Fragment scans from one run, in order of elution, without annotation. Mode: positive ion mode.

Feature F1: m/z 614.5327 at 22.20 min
MZ: [502.4750,475.4353,460.4547,501.5650,503.4388,140.1489,599.5801,363.3426,596.5354,542.5815,476.4285]
y: [1000,281,95,94,61,43,34,25,18,16,15]

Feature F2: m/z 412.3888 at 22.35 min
MZ: [394.3523,376.3262,395.3061,239.1270,356.2877,354.4400,141.0401,393.4342,352.4276,227.1655,377.3698,159.1336,366.3802,367.3083]
y: [1000,635,618,284,283,262,258,203,145,143,138,130,127,82]

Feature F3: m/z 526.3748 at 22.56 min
MZ: [470.1619,508.4257,469.1982,507.4672,184.0995,185.1353,471.1029,186.0523,509.4329,506.5367,414.1630,239.0843,240.0392]
y: [1000,659,232,206,150,51,35,33,27,22,21,17,12]

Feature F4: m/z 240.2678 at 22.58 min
MZ: [222.2571,100.1322,204.1931,195.2124,182.2323,198.2275,207.2508,124.0888,72.0280,156.1273,169.0704,165.1883,199.1702,137.0870]
y: [1000,349,174,169,165,73,72,67,55,46,43,43,42,41]

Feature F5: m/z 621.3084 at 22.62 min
MZ: [565.2664,566.2645,353.1574,603.5278,602.5074,612.1899,604.5319,561.4814,508.4234,509.3260,563.4907,591.2720,415.1427,547.4196]
y: [1000,272,110,99,34,29,29,28,25,25,23,23,22,22]

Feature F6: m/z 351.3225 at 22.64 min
MZ: [333.3156,239.1626,293.2983,151.1591,127.1600,109.0468,191.1798,295.2570,123.1017,334.3668,149.1499,95.1153,305.3143,267.1682]
y: [1000,713,198,148,128,118,103,84,84,61,54,52,48,45]

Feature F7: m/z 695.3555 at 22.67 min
MZ: [678.5381,686.9103,635.4149,677.6284,639.4417,307.2699,676.9399,475.4866,650.5013,561.6117,311.2908,673.2399,619.4951,553.4769]
y: [1000,714,245,180,130,102,85,65,64,60,59,54,48,41]

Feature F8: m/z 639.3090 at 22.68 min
MZ: [583.2473,527.1851,582.2443,639.3110,526.1826,394.0887,395.0905,369.1814,611.3246,393.0856,337.0229,338.0263,471.1225,470.1204]
y: [1000,295,208,164,139,76,71,55,48,43,30,29,28,20]

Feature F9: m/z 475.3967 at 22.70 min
MZ: [419.1874,475.3957,363.2588,321.2777,460.3567,457.3391,466.2780,364.2775,403.3697,401.1850,466.9641,209.1130,461.3966,458.2711]
y: [1000,483,349,101,95,60,57,38,38,26,19,19,15,15]

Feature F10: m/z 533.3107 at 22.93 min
MZ: [524.8609,309.2700,515.4384,421.2877,392.3348,516.4052,420.2971,497.4276,310.3258,473.3795]
y: [1000,173,85,40,37,33,29,15,14,11]

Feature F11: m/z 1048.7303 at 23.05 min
MZ: [1031.7627,309.2897,524.4468,525.4214,353.3733,441.4515,529.3900,987.8662,1032.4999,628.6584,485.5137,988.7795,573.5166,943.8141]
y: [1000,538,159,102,97,70,42,41,40,39,36,30,28,25]

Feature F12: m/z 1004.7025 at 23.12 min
MZ: [987.7300,309.2527,987.1046,353.2393,441.2519,335.3506,679.4243,943.7223,944.7855,485.3710,397.2425,529.3055,899.7599,617.4690]
y: [1000,590,166,82,78,45,40,35,33,29,19,17,15,12]

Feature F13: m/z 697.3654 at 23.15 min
MZ: [680.5141,679.5225,309.2789,310.3078,637.4822,639.4838,610.4698,688.7535,283.2773,655.4752,441.4365,636.3876,641.4052,662.5555]
y: [1000,547,342,227,71,46,36,26,24,20,18,15,14,14]

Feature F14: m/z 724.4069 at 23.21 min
MZ: [707.5801,706.6611,715.5189,309.1576,364.4080,638.4142,310.3198,661.5604,716.3687,666.6222,387.2322,657.3694,532.8040,291.3526]
y: [1000,648,646,287,256,222,214,204,152,129,118,116,112,112]

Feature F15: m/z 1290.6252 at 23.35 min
MZ: [1272.7992,1247.1270,1167.2905,783.4362,1158.7928,1273.7633,831.2886,913.6836,1086.8887,1097.6832,637.5762,524.2387,1150.7200,309.2678]
y: [1000,730,424,383,360,344,326,305,241,237,220,209,207,169]

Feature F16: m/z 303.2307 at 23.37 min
MZ: [201.0943,285.1971,191.1176,219.1206,233.2636,149.1038,177.1242,217.1350,107.0853,205.1693,135.1539,245.1954,151.1075,257.2857]
y: [1000,342,203,154,130,110,73,67,56,47,46,39,36,34]

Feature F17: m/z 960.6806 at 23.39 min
MZ: [943.6065,309.2615,441.2720,353.2605,335.3281,635.3669,485.3528,899.6222,397.2349,900.6612,855.5391,529.2640,573.3725,227.1401]
y: [1000,499,60,58,30,30,29,24,22,21,17,16,11,11]

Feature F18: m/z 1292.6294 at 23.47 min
MZ: [974.9545,1275.8751,1257.6768,948.5569,805.7759,1109.2429,1088.8434,579.6979,1007.9518,993.5890,1231.7609,1150.8103,1274.7324,837.4297]
y: [1000,344,338,291,233,220,215,210,191,187,186,182,171,169]

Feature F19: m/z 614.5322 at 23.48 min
MZ: [614.5347,596.4868,140.1431,502.4115,475.3980,460.4115,427.3042,501.4135,484.3623,363.2745,581.4659,599.5155,542.4904,539.4299]
y: [1000,152,133,80,60,51,31,30,15,7,7,6,6,5]

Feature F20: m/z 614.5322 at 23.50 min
MZ: [502.4626,596.5490,475.4275,503.4227,597.5347,460.4482,501.4642,476.4148,140.1405,599.6714,557.9532,363.3909,605.7833,542.5707]
y: [1000,629,282,158,157,117,82,51,41,38,30,23,21,20]

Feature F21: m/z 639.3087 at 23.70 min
MZ: [583.2466,527.1844,582.2438,526.1818,639.3098,394.0882,395.0902,393.0850,338.0259,337.0225,471.1213,339.0271,525.1772,470.1192]
y: [1000,334,221,170,125,92,87,55,45,39,35,31,25,24]

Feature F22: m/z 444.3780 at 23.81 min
MZ: [426.3705,427.2884,435.5172,318.2710,388.2093,389.2755,409.3063,325.3406,381.3859,317.3869,436.3948,398.2897,400.3088,416.3968]
y: [1000,959,720,370,261,208,152,110,92,86,85,77,65,64]

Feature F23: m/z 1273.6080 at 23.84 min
MZ: [637.2985,581.2236,525.1679,469.0970,581.9115]
y: [1000,412,146,24,12]

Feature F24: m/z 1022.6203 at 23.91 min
MZ: [1004.7725,1005.7628,980.0830,867.5067,371.2476,877.8507,986.6659,987.8499,353.3990,465.4263,295.1143,851.5471,664.7769,588.2679]
y: [1000,399,342,266,262,251,220,218,210,186,180,177,172,171]

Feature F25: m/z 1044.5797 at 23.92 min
MZ: [227.1999,171.1374,309.2778,283.2616,199.1329,133.0846,111.0433,955.9523,653.3322,194.8685,527.3573,484.1903,770.4536,514.7579]
y: [1000,858,464,201,133,58,55,46,44,38,38,37,36,34]

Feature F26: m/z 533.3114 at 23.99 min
MZ: [420.3029,421.3053,378.3039,419.2942,473.3058,377.3000,109.1006,475.4130,474.3086,450.4324,392.3189,149.0601,274.2882,210.1329]
y: [1000,444,350,348,307,234,182,142,139,126,125,111,107,103]

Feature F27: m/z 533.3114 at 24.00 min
MZ: [515.4664,420.3746,421.3256,516.4155,473.4248,419.3361,524.7662,475.4867,514.5555,378.4152,487.4523,379.4440,392.4411,377.4077]
y: [1000,609,396,218,178,168,149,141,120,99,84,73,68,66]

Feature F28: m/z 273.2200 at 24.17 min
MZ: [255.2058,245.2787,217.2297,165.2036,191.1512,203.2289,189.1741,231.2339,147.0913,135.1481,213.2636,149.1185,256.2286,163.1746]
y: [1000,450,384,378,336,335,178,168,154,151,119,114,109,106]

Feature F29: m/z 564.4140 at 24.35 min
MZ: [480.3599,508.3475,547.3920,546.4276,481.3371,309.2601,509.4221,282.2477,424.3404,462.3903,283.2121,545.6984]
y: [1000,403,256,67,57,46,29,27,23,18,13,13]

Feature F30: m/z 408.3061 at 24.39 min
MZ: [390.3479,250.1388,221.1835,266.1062,362.2624,391.3113,249.1675,406.3882,222.2343,389.3280,220.0867,363.3055,372.3912,334.3745]
y: [1000,808,704,601,505,476,261,225,192,164,140,122,107,93]

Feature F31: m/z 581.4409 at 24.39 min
MZ: [525.1780,497.3546,496.3517,393.0851,337.0224,469.1156,440.2889,441.2926,525.3535,376.2572,563.4016,239.0464,412.2940,147.1165]
y: [1000,716,624,431,294,224,127,127,60,58,58,57,54,50]

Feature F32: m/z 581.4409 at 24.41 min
MZ: [525.1956,564.4495,497.4086,526.1978,496.4294,563.4701,562.4459,469.0177,521.5108,498.4421,523.6447,572.6464]
y: [1000,511,320,202,181,109,28,18,14,13,12,10]

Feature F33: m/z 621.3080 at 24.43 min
MZ: [565.2595,566.2434,603.5867,612.2679,602.5508,612.9852,509.3272,311.3104,563.4480,415.1365,561.4774,508.4138,604.4978,227.1612]
y: [1000,252,85,81,33,26,26,25,24,22,21,21,19,11]

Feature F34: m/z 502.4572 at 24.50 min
MZ: [390.3240,363.3189,140.1423,251.1618,391.0276,485.3100,484.4024,277.2227]
y: [1000,496,80,33,33,24,19,14]

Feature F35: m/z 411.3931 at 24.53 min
MZ: [393.3251,355.2242,289.1983,394.3466,375.2910,351.2489,365.3250,149.0733,369.2603,337.2059,383.3329,353.2682,299.2594,376.2795]
y: [1000,508,263,219,146,123,108,87,82,74,68,67,62,57]

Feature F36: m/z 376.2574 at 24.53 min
MZ: [376.2586,131.0700,113.0592,293.1847,358.2776]
y: [1000,10,9,6,6]

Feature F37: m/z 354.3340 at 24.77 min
MZ: [338.3352,337.3250,299.1891,320.3457,327.3936,319.3718,239.2475,151.1429,313.3668,267.2215,269.2203,111.1520,281.2532,109.1417]
y: [1000,789,451,399,324,119,111,64,59,59,58,52,51,50]

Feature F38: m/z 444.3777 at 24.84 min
MZ: [426.3325,427.4062,388.2061,399.2918,381.3599,318.3271,389.3283,409.3264,285.2105,387.3370,257.2440,216.1223,224.0804,398.4259]
y: [1000,767,386,240,213,183,177,145,121,117,113,108,107,100]

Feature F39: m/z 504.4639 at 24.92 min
MZ: [391.3503,392.3279,364.3294,390.3947,365.3280,363.3261,459.2175,140.1210,141.1445,486.4284,443.2624,461.3596,252.1532,251.1848]
y: [1000,528,422,368,237,129,79,74,50,48,44,36,26,24]

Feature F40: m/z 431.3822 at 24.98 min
MZ: [244.1396,413.3684,431.3813,173.1455,228.2214,209.1749,163.1522,375.2342,191.1651,414.3712,403.4212,226.2097,343.0630,149.0964]
y: [1000,507,417,320,180,137,133,120,107,106,104,92,87,83]

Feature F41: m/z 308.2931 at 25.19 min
MZ: [290.2898,291.2284,220.1797,206.2223,234.2368,164.1787,111.0819,273.2577,97.1342,194.1836,178.1517,166.1440,208.2177,182.1732]
y: [1000,392,247,175,166,130,126,125,113,105,93,91,88,86]

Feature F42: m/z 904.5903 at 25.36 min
MZ: [886.5679,887.5113,645.5967,818.5858,630.4265,868.6426,744.4479,845.5579,817.5566,719.6923,716.5607,726.6805,869.5785,851.1525]
y: [1000,717,335,196,182,180,175,162,152,147,140,138,138,137]

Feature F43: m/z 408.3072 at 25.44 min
MZ: [390.3535,250.1628,221.1577,266.1025,362.2814,406.4554,249.1972,222.1838,220.1635,389.3238,391.3004,350.3587,334.3883,294.1981]
y: [1000,882,819,692,661,331,283,260,201,169,147,126,124,118]

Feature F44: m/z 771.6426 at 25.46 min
MZ: [762.7031,753.5193,754.5249,736.5828,636.5285,740.3416,643.7794,659.4608,433.2491,741.6298,697.6071,755.5560,692.6418,715.6002]
y: [1000,491,464,268,206,186,163,150,145,134,121,120,116,116]

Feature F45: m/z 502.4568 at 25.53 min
MZ: [390.3568,363.3456,389.4037,140.1024,251.1624,484.3757,391.3722,485.3769,277.2956]
y: [1000,452,91,73,36,15,14,13,11]

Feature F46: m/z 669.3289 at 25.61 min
MZ: [613.2667,369.1814,669.3290,557.2048,181.0256,301.1553,313.1190,501.1417,245.0931,283.1089,383.1978,637.3015]
y: [1000,676,393,332,95,78,71,39,34,29,16,14]

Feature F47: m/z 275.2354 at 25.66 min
MZ: [191.1855,257.2968,165.1349,149.1654,219.2038,205.2533,177.1332,163.1950,111.1517,151.1795,179.1465,201.1860,135.1410,121.0476]
y: [1000,988,326,287,258,242,201,154,147,137,137,135,124,112]

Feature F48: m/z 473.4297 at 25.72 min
MZ: [417.2044,455.3224,456.2835,418.2750,362.2726,347.2764,415.3004,123.0915,437.4083,445.4843,225.1422,438.3951,361.1616,283.2693]
y: [1000,465,227,152,90,75,66,47,45,43,42,41,41,40]

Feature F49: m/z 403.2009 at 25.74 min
MZ: [347.1386,385.3142,217.0970,329.2644,348.2361,277.2207,345.2935,357.3407,386.2503,149.1438,367.2964,300.3403,291.1320,281.3079]
y: [1000,724,133,88,57,47,46,46,45,44,43,42,42,41]

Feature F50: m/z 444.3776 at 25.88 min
MZ: [426.3020,388.2198,427.4011,345.3715,318.2077,224.1699,223.1617,386.3491,188.0713,311.2291,165.1675,216.2254,205.1944,409.2386]
y: [1000,611,454,358,186,153,134,107,94,92,84,83,80,78]

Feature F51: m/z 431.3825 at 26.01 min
MZ: [312.2969,311.2934,315.2280,123.0800,149.0590,123.1166,329.2443,109.1007,343.0138,361.0264,98.9837,95.0852,245.1508,361.2410]
y: [1000,794,88,39,32,27,27,26,25,19,19,13,12,11]

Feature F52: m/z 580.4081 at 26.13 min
MZ: [496.3224,524.3252,562.4293,525.2117,497.2893,376.1707,478.3166,440.2884,563.4142,561.7038]
y: [1000,182,106,44,33,21,20,18,18,11]

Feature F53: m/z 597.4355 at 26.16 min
MZ: [580.4399,579.4249,597.4433,513.4384,541.4162,512.4850,537.4723,562.5344,539.1800,551.3919,219.2513,534.3600,495.3764,511.4117]
y: [1000,227,130,41,29,20,18,18,18,13,13,13,13,11]

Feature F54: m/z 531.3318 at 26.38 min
MZ: [419.3498,475.2901,513.4873,473.4561,495.4857,471.4524,514.4074,499.4819,377.3372,512.4795,250.3033,404.4388,420.0078,401.2834]
y: [1000,653,638,148,82,81,58,43,42,40,40,39,38,37]

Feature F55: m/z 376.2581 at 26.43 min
MZ: [358.3618,250.2205,359.2709,236.2064,293.2422,320.3754,149.1763,340.3475,302.2983,313.3116,292.2944,341.3426,207.1990,155.1232]
y: [1000,600,325,323,167,127,100,83,81,74,63,63,62,55]

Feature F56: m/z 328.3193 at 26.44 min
MZ: [328.3224,310.3095,311.2933,267.2674,268.2997,156.1742,212.2364,95.0850,298.3099,97.1006,109.1006,282.3152,300.3252,111.1165]
y: [1000,593,468,107,106,94,93,71,63,63,44,40,40,39]

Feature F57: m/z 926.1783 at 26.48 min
MZ: [552.1289,570.1400,339.9997,909.0612,524.1882,907.6824,534.1418,665.6188,552.9577]
y: [1000,284,102,79,27,21,17,15,12]

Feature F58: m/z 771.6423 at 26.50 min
MZ: [736.6525,771.6379,753.5621,754.5836,659.6322,735.9854,673.6946,712.9013,762.7334,195.0152,433.2918,713.6673,711.5760,503.4957]
y: [1000,713,565,483,237,132,118,113,104,99,97,94,91,87]

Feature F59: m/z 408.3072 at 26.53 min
MZ: [390.3344,250.1584,221.1595,266.1653,362.3249,406.3333,249.1751,391.2930,220.1822,222.2177,389.3774,123.1362,372.4354,109.1197]
y: [1000,809,788,678,511,287,266,240,230,190,135,99,98,77]

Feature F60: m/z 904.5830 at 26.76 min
MZ: [887.6931,886.6169,645.6183,287.0557,846.7076,866.6788,817.5694,660.7950,801.8066,283.0732,893.5021,620.3923,627.6907,868.6597]
y: [1000,923,492,445,309,273,271,241,235,227,190,173,170,157]

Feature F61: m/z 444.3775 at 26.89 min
MZ: [426.4366,300.3431,427.3697,311.3452,345.3106,388.2821,318.1283,409.3727,285.2302,223.1652,338.3417,356.3529,398.3420,224.1695]
y: [1000,617,608,268,248,236,176,113,112,100,98,83,79,79]

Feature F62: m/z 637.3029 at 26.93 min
MZ: [581.2878,629.0048,525.2082,353.2016,582.2363,619.5834,393.1702,502.8574]
y: [1000,122,34,26,23,17,17,12]

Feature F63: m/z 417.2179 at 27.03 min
MZ: [361.1427,399.3627,375.1530,363.1346,319.1427,305.1148,400.2990,359.4402,291.3012,362.1883,381.3229,165.1687,109.1177,389.2743]
y: [1000,137,67,60,38,27,23,17,14,14,11,11,11,11]

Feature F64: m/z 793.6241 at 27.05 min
MZ: [793.6248,408.2905,775.7454,776.6911,608.7429,735.3934,653.3090,784.7640,607.9870,250.1880,719.7021,777.6912,761.6415,714.8121]
y: [1000,939,813,609,412,267,254,247,165,164,159,151,143,139]

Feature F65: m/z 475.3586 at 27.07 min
MZ: [458.3000,419.2452,457.3407,418.2810,417.3516,363.2032,197.2327,458.9678,332.2053,362.2496,198.1685,402.3748]
y: [1000,374,180,94,38,31,22,21,20,14,13,10]

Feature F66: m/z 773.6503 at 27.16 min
MZ: [737.5870,755.6010,736.5267,756.6215,227.2795,661.5087,730.5464,727.3770,765.1521,467.2449,662.5892,635.5276,715.5454,743.7039]
y: [1000,845,539,426,242,192,165,135,133,123,118,116,116,115]

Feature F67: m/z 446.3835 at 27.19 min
MZ: [226.2035,428.3993,429.3112,373.3629,430.1982,346.2841,206.1819,391.2971,383.3727,355.2547,411.3341,390.3593,388.6516,317.2411]
y: [1000,919,890,381,349,242,163,128,122,115,112,100,95,79]

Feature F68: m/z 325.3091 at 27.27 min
MZ: [325.3049,109.1007,123.1164,95.0849,97.1007,111.1164,137.1321,149.1320,121.1008,151.1478,135.1165,163.1477,307.2986,129.0907]
y: [1000,669,566,429,302,278,277,274,223,191,190,179,178,171]

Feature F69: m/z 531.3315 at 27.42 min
MZ: [419.3284,475.2772,513.5452,446.4494,473.4507,514.4684,377.2946,401.1848,457.4907,485.5423,471.3668,459.4275,512.4328,250.2615]
y: [1000,689,452,145,139,85,59,54,49,46,45,34,32,29]

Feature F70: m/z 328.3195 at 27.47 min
MZ: [328.3233,311.2933,310.3093,298.3095,212.2366,156.1742,268.2990,267.2673,95.0849,97.1006,300.3251,310.3454,109.1007,282.3146]
y: [1000,496,470,201,157,150,96,88,84,73,72,66,54,46]

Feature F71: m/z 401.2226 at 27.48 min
MZ: [401.2227,311.2935,345.1605,312.2971,289.0984,383.3289,149.0592,370.3680,216.2316]
y: [1000,319,226,78,13,10,9,6,5]

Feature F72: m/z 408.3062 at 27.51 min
MZ: [390.3465,296.0905,250.1776,221.1573,295.1341,362.3401,266.1616,391.3029,249.1869,361.4236,350.3937,182.8966,389.3718,294.1386]
y: [1000,521,359,356,293,287,279,265,165,141,122,119,118,112]

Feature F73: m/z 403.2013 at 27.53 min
MZ: [347.1516,385.2837,384.3227,346.3085,291.1284,217.1677,329.1115,357.4219,348.2032,386.2155,300.3441,361.4165,281.1504,283.3073]
y: [1000,234,63,57,53,50,23,22,18,15,14,14,14,13]

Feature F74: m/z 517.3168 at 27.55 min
MZ: [499.4474,461.2849,500.4040,459.4135,481.4803,443.2858,471.5273,498.5093,405.3276,460.5602,457.3875,475.5413,251.1443,409.0937]
y: [1000,267,163,140,96,81,77,75,69,60,40,39,39,39]

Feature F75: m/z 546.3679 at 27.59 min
MZ: [529.3750,528.4997,459.2232,391.4355,490.2881,511.3606,487.3809,527.5865,501.4980,488.3711,510.5974,537.6803,434.4711,427.3440]
y: [1000,974,436,349,332,256,256,194,148,135,118,79,76,75]

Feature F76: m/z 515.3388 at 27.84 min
MZ: [459.2646,441.2537,403.2019,347.1396,497.3160,472.2848,109.1009,403.3025,385.1922,347.2902,149.0596,471.2812,123.1163,402.2931]
y: [1000,419,254,47,44,32,32,31,31,28,25,25,24,24]

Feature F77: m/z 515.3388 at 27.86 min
MZ: [459.2251,497.3279,441.3030,403.3533,496.3492,498.2596,457.4441,402.3567,471.4232,472.4593,443.4322,389.2857,473.4521,452.4267]
y: [1000,392,188,113,56,49,33,33,32,29,23,22,21,19]

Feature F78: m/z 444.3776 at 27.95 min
MZ: [426.3898,427.2867,311.2840,388.3104,386.3483,409.2039,223.1700,318.2635,342.3901,276.2815,416.5123,370.8182,224.1980,356.3061]
y: [1000,663,272,139,137,126,119,103,77,73,73,69,68,64]

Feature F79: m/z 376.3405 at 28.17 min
MZ: [321.0805,250.1780,359.3026,358.2903,236.2160,293.2620,341.3436,302.1618,110.1485,292.2253,265.1777,294.2053,303.2900,251.1018]
y: [1000,951,717,430,383,108,68,59,52,44,43,42,39,38]

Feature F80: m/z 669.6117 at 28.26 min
MZ: [227.1346,651.5334,652.4198,295.3231,611.3508,613.4131,634.8345,255.3090,609.4155,228.1880,614.5518,557.5499,612.0301,661.1693]
y: [1000,604,568,350,264,248,194,154,136,110,109,106,100,95]

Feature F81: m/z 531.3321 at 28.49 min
MZ: [419.3039,475.2577,513.4557,473.4007,446.4495,514.3558,377.3676,250.1324,495.5953,471.5062,457.1621,486.4609,447.4286,441.2550]
y: [1000,505,373,96,80,76,54,51,41,39,35,31,22,21]

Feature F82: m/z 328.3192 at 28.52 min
MZ: [328.3229,311.2930,310.3093,298.3094,156.1744,212.2366,300.3249,267.2675,310.3452,95.0849,97.1007,282.3143,109.1010,111.1163]
y: [1000,299,276,156,115,108,74,39,37,35,32,31,31,24]

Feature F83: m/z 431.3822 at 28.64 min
MZ: [244.1607,228.1829,173.1403,413.3251,227.1762,198.1699,163.1449,375.2815,209.1190,193.1306,181.1570,175.2028,226.2806,211.0657]
y: [1000,612,296,288,188,150,148,140,114,91,89,87,72,69]

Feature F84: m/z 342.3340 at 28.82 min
MZ: [324.3484,286.3237,300.3276,314.3262,282.3063,298.2563,325.3639,306.3554,267.3027,299.3347,123.1639,230.2551,117.1263,111.0988]
y: [1000,125,121,96,86,76,62,41,22,18,17,15,13,13]

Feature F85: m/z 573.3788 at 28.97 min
MZ: [555.4889,564.2925,461.4092,517.3388,202.1376,556.4041,515.3293,203.1538,554.5439,565.2650,485.5283,497.4952,443.3717,537.6560]
y: [1000,404,257,229,202,197,152,124,108,99,86,85,85,84]

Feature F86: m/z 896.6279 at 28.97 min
MZ: [227.2001,199.1689,255.2315,171.1376,111.0437,99.0435,155.0699,133.0854]
y: [1000,970,172,157,25,18,16,13]

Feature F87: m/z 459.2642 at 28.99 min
MZ: [403.1996,347.1395,402.2259,291.0774,459.2610,197.0359,346.1634,149.0594,123.1167,385.1921,403.0939]
y: [1000,599,120,119,108,30,22,19,16,15,10]

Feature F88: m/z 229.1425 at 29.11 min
MZ: [212.2201,211.2642,117.0239,169.2198,183.1907,193.2151,187.2066,155.1462,222.1024,171.1173,135.0999,152.1443,165.1913,112.1228]
y: [1000,444,114,106,84,78,61,53,38,32,31,31,20,19]

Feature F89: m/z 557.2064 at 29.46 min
MZ: [540.2330,539.6099,183.1772,340.0404,538.3463,548.8343,501.4486,521.4570,499.3787,497.3719,511.4494,427.3396,483.3874,510.4521]
y: [1000,735,182,169,147,92,74,66,47,36,31,30,29,29]

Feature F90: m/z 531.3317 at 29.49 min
MZ: [475.2562,419.1944,474.2822,446.3553,363.1384,309.1609,441.2542,475.3179,418.2213,401.1832,109.1009,457.2470,513.4760,443.2285]
y: [1000,355,78,72,61,53,52,51,45,34,29,23,21,20]

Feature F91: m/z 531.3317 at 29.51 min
MZ: [475.2122,513.4667,446.4298,419.3415,514.2853,473.4671,512.7070,441.2479,377.3203,418.2979,522.7081,309.1237,401.1632,499.3786]
y: [1000,162,100,62,36,28,24,23,22,15,14,12,12,12]

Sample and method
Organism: Homo sapiens
Mass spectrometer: LTQ Orbitrap Velos
Sample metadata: time: 24 h; material: primary human microvascular endothelial cells; extract: MPLEx chloroform phase (lipids); treatment: icMERS-CoV infection; method: lipidomics, positive mode, HSS T3 column, LTQ Orbitrap Velos
Data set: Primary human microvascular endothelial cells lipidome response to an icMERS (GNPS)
